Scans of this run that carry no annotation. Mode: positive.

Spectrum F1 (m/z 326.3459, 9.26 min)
m/z,Intensity
100.1103,86
102.0952,131
128.1069,96
140.0835,90
142.1569,103
163.1493,88
168.1846,88
188.1304,113
199.1418,83
200.2003,83
208.1712,78
238.1572,88
238.8879,98
256.2672,80
258.0875,83
269.1416,115
269.1840,88
282.3229,96
309.2489,90
322.2440,124
324.2485,115
326.3443,999

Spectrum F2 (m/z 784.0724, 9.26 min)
m/z,Intensity
87.0463,235
99.0807,306
115.0769,316
117.0940,999
121.8843,196
175.1354,948
215.1439,347
233.1787,449
255.1615,227
273.1910,245
291.2337,268
331.2160,219
371.2592,217
447.2969,364
448.3048,199
460.3896,191
621.4190,191
679.4743,178
698.9794,191
730.1907,181
737.5198,352
781.7756,178

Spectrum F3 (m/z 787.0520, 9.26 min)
m/z,Intensity
99.0807,88
107.9712,41
115.1117,40
117.0920,199
175.1371,175
186.1278,86
187.1365,47
215.1410,81
233.1814,129
284.8155,51
292.2204,40
389.2522,79
391.2562,43
429.2863,44
487.3425,40
505.3430,65
506.3546,64
621.4332,64
737.5157,63
739.5352,43
785.5356,68
787.0515,999

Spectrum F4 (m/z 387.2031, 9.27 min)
m/z,Intensity
132.0815,93
148.1175,102
161.1319,90
177.1436,137
182.8994,103
184.8932,185
191.0180,93
203.1056,139
243.1251,93
279.1872,88
281.1937,97
283.1498,97
284.8155,95
295.1991,100
296.1894,100
322.3225,90
339.3481,120
341.1927,142
342.2016,88
385.2070,95
385.2568,466
387.2048,999

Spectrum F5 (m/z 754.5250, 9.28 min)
m/z,Intensity
77.0405,131
87.0471,999
115.0794,170
117.0936,450
127.1181,157
145.0890,309
175.1334,166
177.1216,126
200.1252,306
203.1297,433
233.1823,152
261.1688,140
262.1852,147
341.1984,266
359.2039,182
417.2488,284
457.2845,176
475.2906,131
649.4077,234
707.4519,172
733.4916,541
733.9982,255

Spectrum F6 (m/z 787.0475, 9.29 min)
m/z,Intensity
87.0444,98
115.0761,99
117.0913,396
158.0972,91
175.1384,217
186.1216,176
194.1537,95
429.3434,94
447.2931,155
505.3427,92
506.3398,94
554.3939,102
621.4351,145
675.9521,109
680.4924,94
737.5079,150
755.6255,98
756.4977,105
757.0044,182
784.9600,116
785.5291,243
787.0497,999

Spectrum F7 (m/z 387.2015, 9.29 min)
m/z,Intensity
106.0654,75
107.0894,75
109.1004,101
116.9720,77
126.0937,112
135.0075,94
140.9027,94
143.0226,77
145.0912,106
149.0181,99
163.0012,102
164.0537,70
184.8924,122
220.8663,74
229.0294,74
251.1018,86
283.1500,123
341.1922,230
341.2267,91
342.2018,144
385.2554,287
387.2017,999

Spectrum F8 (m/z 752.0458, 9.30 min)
m/z,Intensity
87.0464,999
88.0497,115
117.0944,298
139.0744,107
145.0886,208
200.1255,126
203.1318,600
204.1294,178
233.1739,165
255.1540,199
261.1696,182
341.1930,332
366.9028,109
399.2434,143
417.2469,188
457.2769,185
475.2935,129
533.3331,340
534.3303,143
591.3730,107
649.4119,265
708.4642,116

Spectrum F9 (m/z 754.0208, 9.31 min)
m/z,Intensity
87.0463,999
88.0525,173
115.0761,118
145.0865,318
175.1329,114
200.1247,236
203.1310,706
229.1444,118
233.1796,172
261.1717,236
341.1931,136
359.2079,144
399.2319,134
417.2466,268
418.2580,134
533.3282,166
589.3765,148
591.3744,155
649.4159,128
733.4899,279
733.9924,167
734.4943,132

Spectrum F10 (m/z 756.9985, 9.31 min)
m/z,Intensity
66.9531,34
87.0470,149
115.0768,60
145.0856,34
200.1239,114
200.9793,38
203.1299,66
211.0767,36
261.1705,77
341.1979,41
356.9783,41
359.2027,50
442.1566,36
475.2939,47
531.3339,53
592.3802,44
649.4139,36
679.1279,45
733.4903,98
733.9924,98
734.4975,67
757.0018,999

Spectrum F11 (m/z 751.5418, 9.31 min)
m/z,Intensity
87.0452,999
115.0768,210
117.0915,206
145.0885,229
169.0301,155
175.1374,299
176.1410,255
181.1253,144
184.8901,144
200.1192,278
203.1274,258
227.1285,148
229.1436,171
255.1544,208
341.2005,179
359.2032,212
417.2476,198
475.2985,476
515.3896,262
591.3822,165
649.4163,190
707.4647,245

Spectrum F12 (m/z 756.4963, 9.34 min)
m/z,Intensity
87.0466,378
118.0860,125
145.0909,265
159.1334,117
200.1207,115
229.1463,148
281.0584,111
302.8431,129
311.2181,115
313.2062,148
320.2145,117
341.1903,151
419.2450,125
461.1716,115
464.7217,120
475.2948,155
584.3163,130
651.9941,134
675.4424,146
733.5050,151
734.0070,157
756.4965,999

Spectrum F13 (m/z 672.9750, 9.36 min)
m/z,Intensity
100.1156,303
101.0746,360
115.0796,375
157.1250,999
204.1396,360
252.1892,303
282.2728,331
316.9643,293
317.2121,327
344.7735,307
359.7745,322
427.2773,327
429.2908,466
469.3228,394
487.3336,538
556.0272,303
589.1991,322
646.9329,408
654.3006,317
654.4202,432
662.9788,307
670.9462,341

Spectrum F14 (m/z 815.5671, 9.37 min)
m/z,Intensity
99.0810,40
115.0816,40
117.0922,98
175.1348,176
177.1488,44
186.1234,62
215.1484,36
233.1774,67
234.1810,37
273.1874,44
277.0337,37
291.2201,46
313.1966,47
371.2364,53
447.3036,57
563.3776,47
719.4904,40
735.4802,52
755.2715,40
791.1976,41
813.5502,39
815.5687,999

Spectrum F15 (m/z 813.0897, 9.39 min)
m/z,Intensity
99.0794,250
117.0930,682
118.0958,341
131.0386,253
157.1259,322
159.1409,192
175.1336,999
186.1262,530
215.1440,522
233.1727,503
234.1822,469
313.1989,512
331.2104,250
352.9409,189
445.2801,280
563.3901,258
661.4531,189
679.4771,218
727.4890,200
738.5213,197
786.0175,226
795.5409,224

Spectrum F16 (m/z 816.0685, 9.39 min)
m/z,Intensity
99.0810,41
115.0768,84
116.0834,50
117.0927,176
145.0909,44
175.1342,119
186.1283,53
216.1466,44
233.1761,41
234.1780,49
273.6975,81
389.2532,55
447.2889,44
488.3344,55
612.6625,42
612.8199,43
692.6799,44
785.5211,75
794.5394,48
814.0855,58
814.5583,119
816.0678,999

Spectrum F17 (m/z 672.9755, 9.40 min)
m/z,Intensity
87.0446,396
107.0862,160
111.0441,215
115.0555,202
119.0536,158
119.0874,999
129.0638,191
135.0823,163
140.0684,166
184.1234,173
185.1336,197
208.9046,176
280.1493,158
602.4022,160
640.1149,168
647.3223,181
652.9476,210
653.4569,264
669.4276,163
669.9562,171
670.4452,295
670.9667,264

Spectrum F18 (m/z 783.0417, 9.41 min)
m/z,Intensity
87.0460,999
117.0918,132
119.0871,107
145.0856,85
157.1210,114
176.0988,84
200.1256,204
203.1287,598
233.1748,154
319.2110,89
341.1929,202
360.2119,104
417.2484,188
418.2491,88
457.2813,102
591.3709,115
647.4016,90
649.4109,93
679.8790,88
707.4702,108
763.0131,161
765.5149,89

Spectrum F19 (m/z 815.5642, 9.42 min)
m/z,Intensity
84.8868,142
117.0927,273
175.1364,225
177.1185,134
185.1190,134
186.1274,165
215.1423,136
233.1754,160
292.9765,127
313.1991,184
331.2108,118
355.0877,118
389.2563,199
505.3340,189
563.3826,158
647.4839,127
679.4629,132
786.0408,160
789.0626,120
793.5251,136
795.5424,124
815.5688,999

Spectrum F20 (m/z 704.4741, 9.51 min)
m/z,Intensity
87.0488,236
157.1222,763
158.1293,284
181.8993,223
185.0038,204
185.0822,188
196.8678,181
258.1783,242
289.0699,210
356.0723,184
372.2408,220
400.9650,197
417.9230,184
420.2753,204
475.2890,200
493.0344,188
509.8339,239
551.3448,184
585.3931,333
645.4371,223
681.9763,184
704.4780,999

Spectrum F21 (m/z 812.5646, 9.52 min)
m/z,Intensity
87.0455,999
88.0495,124
97.0681,123
117.0928,277
145.0860,240
157.1236,135
175.1377,155
200.1205,401
203.1292,587
204.1297,135
214.1638,121
233.1763,148
255.1587,171
261.1738,275
319.2139,181
341.1980,237
359.2093,135
417.2509,203
457.2830,152
591.3705,224
791.5430,222
792.0480,155

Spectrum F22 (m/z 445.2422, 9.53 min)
m/z,Intensity
109.0898,118
135.0070,118
149.0279,111
167.0408,122
169.0689,116
176.0672,115
184.8946,193
184.9173,104
188.0663,134
196.8662,174
203.0673,108
283.1452,123
300.8895,115
304.2090,109
349.3238,122
361.1861,132
399.2383,377
443.1325,132
443.2483,149
443.3034,146
443.3350,365
445.2431,999

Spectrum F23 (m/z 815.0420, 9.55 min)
m/z,Intensity
87.0482,245
88.0495,75
89.0484,92
115.0853,101
145.0861,80
175.1294,82
181.9530,73
200.1260,83
203.1266,181
220.8481,75
229.1462,78
258.1652,76
294.7965,77
353.0716,82
359.2056,77
417.2597,77
476.3048,82
591.3893,151
765.5044,151
792.0438,82
806.9657,78
815.0438,999

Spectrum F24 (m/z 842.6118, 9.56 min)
m/z,Intensity
101.1046,201
117.0922,696
118.0968,169
157.1252,288
175.1345,999
177.1186,159
185.1159,191
186.1222,176
187.1270,162
203.1240,174
215.1511,226
244.1691,159
268.8170,253
291.2237,229
368.9497,159
389.2453,186
437.2253,162
507.9862,159
563.3804,179
679.4573,224
794.5225,166
815.0423,276

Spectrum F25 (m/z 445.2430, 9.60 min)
m/z,Intensity
56.9238,90
80.9500,212
107.9674,289
107.9881,90
117.9694,105
135.1020,124
149.0227,198
162.0582,112
184.8929,163
186.8933,102
190.9069,101
203.1269,91
210.0499,93
287.1737,119
291.0676,97
341.2000,143
353.2287,96
397.2915,96
399.2397,470
443.3062,97
443.3285,91
445.2455,999

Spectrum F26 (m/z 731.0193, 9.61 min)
m/z,Intensity
87.0469,232
99.0830,232
111.1215,219
115.0773,263
157.1253,999
158.1294,385
162.0253,241
162.9173,197
175.1384,313
183.2129,204
197.1174,207
203.1308,225
213.1469,200
236.1382,213
311.2884,200
319.2194,204
342.2304,213
353.2325,219
429.2762,219
727.4725,326
727.9733,285
728.9756,260

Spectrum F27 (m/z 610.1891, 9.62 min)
m/z,Intensity
149.0455,288
167.0551,306
221.0848,118
239.0969,524
240.0967,204
267.0025,128
268.9826,114
281.0515,236
282.0562,97
285.0122,498
286.0122,159
299.0641,598
300.0659,197
303.0197,123
344.9803,96
355.0724,999
356.0725,445
357.0704,268
373.0860,98
400.9854,120
418.9982,190
420.9940,114

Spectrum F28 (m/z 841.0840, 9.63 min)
m/z,Intensity
87.0465,999
99.0820,175
117.0917,330
175.1314,285
189.1338,192
198.1150,203
200.1217,378
203.1311,643
229.1433,248
261.1714,296
285.1189,175
285.8746,305
287.1904,175
319.2142,200
331.2502,183
402.7343,257
419.2408,223
451.2529,181
525.8609,181
573.3701,226
757.6746,203
773.7038,186

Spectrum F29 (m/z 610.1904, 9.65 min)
m/z,Intensity
149.0465,287
167.0574,246
221.0854,250
225.0460,102
239.0970,687
240.0959,98
267.0007,166
281.0530,143
285.0127,736
286.0120,163
287.0122,150
299.0631,643
300.0649,168
301.0625,85
344.9782,143
355.0726,999
356.0724,466
357.0711,239
358.0722,97
400.9876,101
415.0442,84
418.9986,166

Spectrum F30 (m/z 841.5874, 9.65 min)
m/z,Intensity
86.9190,240
87.0470,999
88.0486,444
117.0966,416
145.0877,495
146.0864,249
175.1338,634
200.1204,634
203.1286,668
204.1354,296
229.1360,454
233.1764,265
291.2168,277
319.2131,577
342.2009,265
417.2524,485
458.2927,325
475.2844,290
533.3317,284
758.9831,236
765.5048,340
837.0009,243

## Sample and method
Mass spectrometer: maxis
Preparation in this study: Untargeted reversed-phase C18 HRLC-MS/MS on a Bruker maxis instrument.
Medium: RPMI
Run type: medium control
Title: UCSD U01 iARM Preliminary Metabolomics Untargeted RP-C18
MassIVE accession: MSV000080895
